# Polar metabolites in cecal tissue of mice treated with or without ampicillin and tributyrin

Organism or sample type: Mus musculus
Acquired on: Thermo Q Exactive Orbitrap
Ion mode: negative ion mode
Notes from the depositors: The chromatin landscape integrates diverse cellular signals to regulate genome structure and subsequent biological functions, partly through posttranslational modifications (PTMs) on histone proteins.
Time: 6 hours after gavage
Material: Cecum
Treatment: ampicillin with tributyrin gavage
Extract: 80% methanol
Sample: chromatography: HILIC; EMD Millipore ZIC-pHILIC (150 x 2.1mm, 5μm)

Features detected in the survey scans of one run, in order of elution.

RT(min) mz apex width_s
8.21 60.978 1.4e5 27
8.21 93.009 6.8e4 10
8.24 162.023 1.6e5 23
8.24 337.114 1.1e5 17
8.25 475.089 7.9e4 21
8.28 185.013 9.6e4 23
8.28 379.101 5.1e4 12
8.28 214.974 3.9e4 17
8.31 213.976 3.8e5 25
8.31 72.995 1.7e5 11
8.31 217.119 1.1e5 34
8.31 122.025 9.6e4 130
8.31 163.018 7.7e4 23
8.31 199.025 7.2e4 15
8.31 157.013 5.0e4 23
8.31 164.002 4.6e4 19
8.34 91.030 2.3e5 8
8.34 121.052 2.2e5 8
8.34 133.052 2.0e5 6
8.34 61.008 1.5e5 11
8.34 159.068 1.4e5 8
8.34 131.036 1.3e5 10
8.34 186.078 1.2e5 8
8.34 105.046 9.7e4 10
8.34 81.046 8.5e4 8
8.34 175.062 7.7e4 8
8.34 146.072 7.5e4 8
8.34 172.063 6.8e4 8
8.34 96.057 6.3e4 36
8.34 177.078 6.2e4 8
8.34 149.047 6.1e4 8
8.34 93.009 4.9e4 8
8.34 113.036 4.8e4 15
8.34 190.073 4.7e4 6
8.34 104.026 4.7e4 11
8.34 88.012 4.6e4 27
8.34 150.031 4.2e4 6
8.34 216.089 4.0e4 6
8.34 119.025 3.9e4 8
8.37 66.010 1.5e5 8
